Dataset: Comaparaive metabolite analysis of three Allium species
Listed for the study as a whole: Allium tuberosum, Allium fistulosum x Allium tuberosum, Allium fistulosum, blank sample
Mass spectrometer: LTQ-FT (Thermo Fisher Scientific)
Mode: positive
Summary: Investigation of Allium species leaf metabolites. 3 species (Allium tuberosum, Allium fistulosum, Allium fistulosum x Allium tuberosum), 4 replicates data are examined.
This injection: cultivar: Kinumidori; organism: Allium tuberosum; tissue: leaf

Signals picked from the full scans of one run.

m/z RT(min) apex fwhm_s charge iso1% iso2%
242.077 32.57 1.7e4 26 - - -
347.085 32.60 2.0e4 18 - - -
464.130 32.60 1.5e4 18 - - -
243.071 32.64 4.7e4 54 - - -
541.281 32.64 2.6e4 26 - - -
997.294 32.64 2.0e4 30 - - -
382.029 32.67 2.3e4 30 - - -
215.850 32.67 1.4e4 14 - - -
163.025 32.70 4.6e4 23 - - -
242.074 32.70 3.8e4 20 - - -
283.100 32.74 2.1e4 48 - - -
810.934 32.77 5.2e4 78 - - -
415.017 32.77 2.0e4 20 - - -
1124.682 32.77 1.8e4 27 - - -
549.254 32.81 8.1e4 10 - - -
833.058 32.81 5.0e4 44 - - -
531.244 32.81 4.8e4 8 - - -
603.173 32.81 4.8e4 8 - - -
1027.565 32.84 6.2e4 29 - - -
823.075 32.88 2.0e4 17 - - -
1027.896 32.88 1.7e4 27 - - -
1028.594 32.91 1.0e5 62 - - -
223.064 32.91 5.5e4 31 - - -
822.675 32.91 3.6e4 52 - - -
315.096 32.91 3.4e4 12 - - -
378.029 32.91 1.8e4 17 - - -
211.028 32.94 6.5e4 11 - - -
242.074 32.94 3.8e4 23 - - -
252.054 32.94 3.6e4 6 - - -
382.029 32.94 2.1e4 23 - - -
811.387 32.94 2.0e4 31 - - -
1028.066 32.98 6.4e4 29 - - -
833.259 32.98 5.3e4 50 - - -
249.206 32.98 3.4e4 31 - - -
1370.119 32.98 2.6e4 50 - - -
872.071 32.98 1.5e4 15 - - -
252.054 33.02 9.3e4 8 - - -
351.979 33.02 8.2e4 15 - - -
610.294 33.02 3.9e4 64 - - -
142.097 33.02 3.7e4 61 - - -
1027.312 33.02 3.0e4 48 2 193 -
211.029 33.02 2.1e4 11 - - -
198.185 33.02 1.9e4 50 - - -
1028.844 33.05 4.3e4 42 - - -
1027.775 33.05 2.6e4 42 2 70 -
1495.674 33.05 2.3e4 35 - - -
1028.036 33.05 2.1e4 17 - - -
1027.622 33.05 2.1e4 41 2 118 -
378.039 33.09 4.1e4 113 - - -
378.028 33.09 2.0e4 8 - - -
315.086 33.09 1.5e4 83 - - -
243.071 33.12 4.1e4 13 - - -
962.295 33.12 3.8e4 40 - - -
1029.094 33.12 2.7e4 13 - - -
242.078 33.12 1.9e4 31 - - -
142.097 33.16 3.3e4 19 - - -
1027.528 33.16 2.1e4 52 - - -
1028.566 33.16 1.9e4 27 - - -
822.275 33.19 4.7e4 44 - - -
832.858 33.19 3.0e4 25 - - -
497.030 33.19 2.2e4 19 - - -
242.074 33.23 4.1e4 17 - - -
470.357 33.23 1.7e4 21 - - -
609.240 33.23 1.6e4 98 - - -
609.071 33.23 1.6e4 37 - - -
223.064 33.26 5.3e4 25 - - -
822.475 33.26 5.0e4 31 - - -
833.460 33.26 4.6e4 54 - - -
558.586 33.30 3.2e4 35 - - -
415.018 33.30 1.4e4 40 - - -
469.354 33.33 3.7e4 42 - - -
541.281 33.33 2.1e4 34 - - -
1027.279 33.33 1.4e4 10 - - -
249.206 33.37 3.4e4 17 - - -
1123.679 33.40 2.0e4 14 - - -
224.012 33.44 1.0e5 20 - - -
558.919 33.44 3.9e4 10 - - -
833.660 33.44 2.3e4 58 - - -
489.037 33.44 1.9e4 33 - - -
142.097 33.47 3.0e4 10 - - -
283.104 33.47 1.6e4 62 - - -
264.090 33.50 4.5e4 77 - - -
535.052 33.50 2.0e4 20 - - -
236.184 33.54 6.1e4 50 - - -
342.069 33.54 3.7e4 10 - - -
810.878 33.54 3.4e4 83 - - -
377.041 33.57 6.5e4 66 - - -
1008.316 33.57 3.5e4 16 2 113 -
1021.798 33.57 2.9e4 16 2 90 -
505.099 33.57 2.8e4 80 - - -
817.838 33.57 2.8e4 14 - - -
810.433 33.60 6.2e4 391 2 71 -
1008.566 33.60 3.4e4 12 - - -
315.097 33.64 3.3e4 11 - - -
1343.751 33.64 2.9e4 12 3 203 -
380.036 33.64 1.8e4 75 - - -
810.844 33.64 1.8e4 52 - - -
625.275 33.64 1.7e4 30 - - -
391.284 33.64 1.7e4 55 - - -
848.649 33.67 7.2e4 17 - - -
142.098 33.67 3.1e4 40 - - -
376.031 33.67 3.0e4 121 - - -
1022.049 33.67 2.8e4 16 - - -
1059.807 33.71 8.0e4 21 2 102 -
847.848 33.71 6.7e4 17 1 69 -
1394.434 33.71 6.1e4 17 3 192 -
242.074 33.71 4.8e4 18 - - -
211.028 33.71 4.2e4 15 - - -
769.401 33.71 4.0e4 24 1 30 -
351.980 33.71 3.3e4 13 - - -
1046.799 33.71 3.0e4 19 - - -
848.230 33.71 2.4e4 14 - - -
822.451 33.71 1.9e4 12 - - -
787.412 33.71 1.8e4 20 - - -
195.088 33.71 1.6e4 20 - - -
1059.556 33.74 4.8e4 17 - - -
1046.050 33.74 1.9e4 10 2 199 -
848.430 33.74 1.8e4 17 - - -
1028.037 33.74 1.4e4 24 - - -
1046.078 33.78 8.2e4 19 - - -
1060.559 33.78 5.7e4 23 - - -
962.045 33.78 3.0e4 34 - - -
315.089 33.78 2.2e4 74 - - -
848.031 33.78 1.8e4 12 - - -
611.168 33.78 1.7e4 50 - - -
1047.080 33.81 1.0e5 23 - - -
1046.299 33.81 4.3e4 17 - - -
1123.681 33.81 3.5e4 12 1 74 -
541.282 33.81 3.0e4 60 - - -
1139.653 33.81 2.6e4 26 - - -
264.090 33.85 5.2e4 59 - - -
378.029 33.85 2.2e4 55 - - -
609.310 33.85 2.1e4 75 - - -
235.177 33.85 1.9e4 33 - - -
628.195 33.85 1.8e4 46 - - -
933.316 33.88 7.0e4 16 1 65 -
702.071 33.88 4.4e4 12 - - -
356.084 33.88 3.5e4 12 - - -
700.074 33.88 3.0e4 14 - - -
370.100 33.88 2.2e4 10 - - -
198.185 33.88 1.7e4 64 - - -
342.068 33.91 5.6e4 14 - - -
465.993 33.91 3.5e4 12 - - -
315.085 33.91 1.6e4 78 - - -
559.205 33.94 2.6e4 14 - - -
818.914 33.94 1.6e4 28 - - -
378.025 33.98 1.9e4 40 - - -
419.191 34.01 2.8e4 18 - - -
332.280 34.04 7.5e4 12 - - -
282.101 34.07 1.0e5 16 - - -
223.064 34.14 4.4e4 14 - - -
537.150 34.14 3.3e4 77 - - -
558.586 34.17 3.2e4 46 - - -
554.176 34.17 1.7e4 72 - - -
534.053 34.20 6.9e4 166 1 32 -
242.074 34.24 4.3e4 25 - - -
489.037 34.24 2.1e4 32 - - -
682.090 34.27 1.7e4 26 - - -
142.097 34.30 2.4e4 19 - - -
315.089 34.30 2.3e4 23 - - -
810.372 34.34 4.6e4 36 2 72 -
470.357 34.34 1.4e4 28 - - -
1028.845 34.37 2.3e4 22 - - -
675.267 34.39 5.6e4 9 - - -
818.914 34.39 2.2e4 13 - - -
389.117 34.39 1.4e4 48 - - -
505.100 34.42 3.1e4 80 - - -
1027.873 34.42 1.6e4 25 - - -
1027.564 34.46 2.2e4 20 - - -
1101.664 34.46 2.1e4 7 - - -
833.058 34.48 2.7e4 28 - - -
465.127 34.48 1.5e4 15 - - -
1027.626 34.48 1.4e4 9 - - -
822.674 34.52 2.7e4 17 - - -
315.098 34.55 4.6e4 9 - - -
390.114 34.55 3.7e4 11 - - -
142.097 34.55 3.5e4 9 - - -
376.032 34.55 3.1e4 44 - - -
223.064 34.58 7.2e4 38 - - -
811.442 34.58 5.1e4 27 - - -
559.216 34.58 4.7e4 19 - - -
1018.273 34.58 4.4e4 19 - - -
378.039 34.58 4.3e4 56 - - -
539.621 34.58 3.9e4 68 - - -
249.206 34.58 3.9e4 101 - - -
1340.148 34.58 3.4e4 18 - - -
269.812 34.58 3.3e4 46 - - -
342.069 34.58 2.6e4 15 - - -
1339.588 34.58 1.8e4 19 - - -
1014.057 34.61 5.9e4 15 - - -
242.074 34.61 5.7e4 24 - - -
1005.044 34.61 5.2e4 15 - - -
811.246 34.61 4.5e4 13 - - -
1339.812 34.61 4.4e4 24 - - -
610.275 34.61 4.3e4 15 - - -
1339.193 34.61 4.3e4 15 - - -
1339.530 34.61 4.2e4 22 2 193 -
1017.297 34.61 4.2e4 22 - - -
1356.397 34.61 2.9e4 20 3 167 -
815.025 34.61 2.9e4 11 - - -
811.647 34.61 2.8e4 17 - - -
464.130 34.61 2.7e4 34 - - -
539.614 34.61 2.6e4 13 - - -
347.086 34.61 2.2e4 24 - - -
378.043 34.61 1.6e4 40 - - -
1338.372 34.64 9.8e4 20 3 234 -
325.042 34.64 5.6e4 17 - - -
1018.023 34.64 5.5e4 19 2 71 -
243.071 34.64 5.4e4 42 - - -
814.424 34.64 4.6e4 17 - - -
933.318 34.64 4.4e4 15 - - -
1013.806 34.64 4.0e4 17 - - -
1017.830 34.64 3.5e4 15 2 102 -
1056.593 34.64 3.3e4 9 - - -
163.025 34.64 3.1e4 26 - - -
241.071 34.64 2.8e4 29 - - -
284.098 34.64 2.7e4 17 - - -
378.028 34.64 2.4e4 45 - - -
1004.518 34.64 2.4e4 29 3 195 -
1017.773 34.67 5.8e4 15 - - -
283.100 34.67 2.9e4 131 - - -
1004.621 34.67 2.2e4 8 - - -
215.850 34.67 2.2e4 24 - - -
1005.016 34.67 1.8e4 22 - - -
1005.572 34.71 7.8e4 17 - - -
1004.543 34.71 6.6e4 15 - - -
1019.051 34.71 5.6e4 17 - - -
1004.292 34.71 4.8e4 24 2 177 -
390.112 34.71 4.1e4 33 - - -
142.098 34.71 4.0e4 34 - - -
1004.268 34.71 2.6e4 29 2 88 -
1017.520 34.71 2.6e4 27 - - -
359.751 34.71 2.5e4 65 - - -
1004.095 34.71 2.0e4 19 - - -
1018.582 34.71 1.4e4 15 - - -
962.296 34.74 5.6e4 29 - - -
1340.709 34.74 2.8e4 18 - - -
269.810 34.74 2.6e4 18 - - -
1338.858 34.74 2.1e4 20 - - -
610.305 34.74 2.0e4 129 - - -
1014.558 34.74 1.8e4 9 - - -
810.399 34.77 8.9e4 319 2 106 -
228.196 34.77 4.4e4 7 - - -
315.089 34.77 3.4e4 34 - - -
1340.374 34.77 2.9e4 22 - - -
242.078 34.77 2.7e4 31 - - -
814.660 34.77 1.9e4 20 - - -
332.275 34.82 3.8e4 7 - - -
359.747 34.82 2.7e4 38 - - -
578.312 34.82 2.2e4 14 - - -
810.338 34.82 1.9e4 14 - - -
242.074 34.85 5.1e4 7 - - -
378.029 34.85 2.5e4 30 - - -
382.029 34.85 2.2e4 23 - - -
1139.652 34.85 1.9e4 14 - - -
480.157 34.88 2.3e4 117 - - -
223.064 34.91 6.8e4 16 - - -
814.624 34.91 2.3e4 18 - - -
489.036 34.91 1.9e4 9 - - -
224.012 34.94 1.1e5 7 - - -
228.196 34.94 9.6e4 11 - - -
376.032 34.94 3.1e4 51 - - -
1028.591 34.94 1.5e4 12 - - -
242.074 35.00 4.8e4 9 - - -
228.196 35.03 7.4e4 9 - - -
291.195 35.03 2.4e4 7 - - -
559.215 35.06 4.0e4 16 - - -
332.284 35.06 3.2e4 16 - - -
325.042 35.06 3.0e4 13 - - -
465.127 35.06 2.1e4 27 - - -
242.074 35.12 5.3e4 23 - - -
810.342 35.12 2.4e4 83 - - -
554.176 35.12 1.8e4 13 - - -
1018.012 35.12 1.6e4 16 - - -
810.873 35.15 3.0e4 36 2 53 -
282.097 35.15 1.5e4 27 - - -
810.382 35.18 4.1e4 73 2 82 -
1338.805 35.21 1.4e4 10 - - -
609.070 35.24 2.8e4 54 - - -
235.182 35.28 3.7e4 20 - - -
810.373 35.28 3.6e4 18 - - -
541.281 35.28 2.9e4 23 - - -
810.936 35.31 4.3e4 69 - - -
558.920 35.31 3.0e4 24 - - -
1202.864 35.31 1.9e4 20 - - -
316.093 35.34 9.5e4 82 - - -
381.036 35.34 4.2e4 86 - - -
983.690 35.34 4.1e4 12 - - -
812.420 35.34 2.9e4 70 - - -
539.618 35.34 2.6e4 20 - - -
359.751 35.34 2.3e4 26 - - -
1139.651 35.34 2.0e4 10 - - -
309.047 35.34 1.7e4 31 - - -
1201.402 35.38 1.0e5 18 - - -
1214.880 35.38 8.3e4 25 - - -
540.613 35.38 7.0e4 202 - - -
610.274 35.38 5.1e4 10 - - -
243.071 35.38 5.1e4 27 - - -
1215.340 35.38 4.6e4 20 - - -
961.922 35.38 4.4e4 12 - - -
1215.087 35.38 3.5e4 18 - - -
961.521 35.38 3.3e4 18 - - -
818.414 35.38 2.1e4 26 - - -
1215.924 35.38 1.6e4 18 - - -
1201.862 35.41 7.3e4 20 2 89 -
983.290 35.41 6.6e4 16 - - -
972.481 35.41 6.0e4 16 - - -
983.491 35.41 5.5e4 20 - - -
972.883 35.41 5.4e4 14 - - -
972.280 35.41 5.0e4 16 - - -
969.513 35.41 4.9e4 14 - - -
1202.445 35.41 3.1e4 14 - - -
1228.863 35.41 2.2e4 12 - - -
609.324 35.41 1.4e4 21 - - -
325.042 35.45 9.2e4 12 - - -
342.069 35.45 7.6e4 10 - - -
933.317 35.45 6.8e4 12 1 37 -
264.090 35.45 6.3e4 68 - - -
972.683 35.45 6.0e4 23 - - -
1201.611 35.45 5.7e4 20 2 122 -
969.311 35.45 4.9e4 16 - - -
961.722 35.45 4.0e4 20 - - -
702.070 35.45 3.9e4 12 - - -
1201.694 35.45 2.6e4 24 2 119 -
465.994 35.45 2.6e4 10 - - -
356.084 35.45 2.5e4 10 - - -
297.082 35.45 2.3e4 45 - - -
973.084 35.45 2.1e4 14 - - -
415.018 35.45 1.7e4 49 - - -
609.241 35.45 1.7e4 114 - - -
559.216 35.48 1.1e5 14 1 25 -
1216.093 35.48 3.0e4 10 - - -
1201.359 35.48 2.6e4 12 - - -
969.111 35.48 2.5e4 16 - - -
972.934 35.48 2.2e4 14 - - -
489.037 35.48 2.2e4 41 - - -
810.843 35.48 1.7e4 52 - - -
972.533 35.48 1.7e4 28 - - -
223.064 35.52 6.8e4 28 - - -
962.122 35.52 3.3e4 22 - - -
1215.839 35.52 2.8e4 14 - - -
142.097 35.52 2.7e4 22 - - -
359.746 35.52 2.7e4 10 - - -
972.332 35.52 2.0e4 18 - - -
380.026 35.52 1.6e4 20 - - -
236.184 35.55 6.2e4 31 - - -
382.029 35.55 2.4e4 19 - - -
759.573 35.55 1.4e4 13 - - -
242.074 35.58 5.6e4 28 - - -
317.090 35.58 5.4e4 95 - - -
962.547 35.58 4.9e4 11 - - -
558.586 35.58 3.8e4 42 - - -
223.064 35.61 6.7e4 11 - - -
811.385 35.61 1.8e4 21 - - -
347.085 35.61 1.8e4 20 - - -
608.072 35.64 4.5e4 121 - - -
1101.666 35.64 2.2e4 103 - - -
282.097 35.64 1.4e4 34 - - -
318.296 35.67 6.1e4 9 1 26 -
318.288 35.67 2.2e4 7 - - -
378.029 35.67 2.2e4 47 - - -
818.916 35.67 2.1e4 32 - - -
811.375 35.67 1.9e4 78 - - -
264.090 35.70 5.5e4 14 - - -
315.089 35.70 2.9e4 49 - - -
1139.653 35.70 2.0e4 16 - - -
505.100 35.70 1.9e4 22 - - -
223.064 35.76 5.7e4 12 - - -
376.032 35.76 2.5e4 14 - - -
810.372 35.81 3.9e4 37 - - -
810.450 35.81 3.0e4 112 - - -
465.127 35.81 1.9e4 38 - - -
391.109 35.84 3.2e4 145 - - -
611.168 35.84 1.9e4 62 - - -
359.749 35.87 1.9e4 31 - - -
391.284 35.87 1.6e4 50 - - -
376.042 35.90 4.8e4 211 - - -
962.797 35.90 2.3e4 55 - - -
309.047 35.90 2.1e4 11 - - -
419.191 35.93 1.6e4 9 - - -
540.939 35.96 1.7e4 23 - - -
607.265 35.96 1.6e4 25 - - -
612.289 35.96 1.5e4 35 - - -
609.310 35.99 1.7e4 48 - - -
378.039 36.02 4.3e4 158 1 21 -
554.176 36.05 2.4e4 53 - - -
1056.592 36.05 2.3e4 42 - - -
376.032 36.05 2.3e4 18 - - -
1140.655 36.05 1.6e4 33 - - -
599.410 36.08 9.0e4 31 1 41 -
1056.341 36.08 2.7e4 24 - - -
249.206 36.11 3.5e4 65 - - -
269.812 36.14 2.1e4 31 - - -
810.877 36.17 3.5e4 118 - - -
297.082 36.17 2.5e4 55 - - -
224.012 36.20 6.4e4 31 - - -
682.090 36.20 2.3e4 55 - - -
264.090 36.20 1.8e4 38 - - -
1132.740 36.23 1.8e4 11 - - -
366.151 36.27 4.5e4 9 - - -
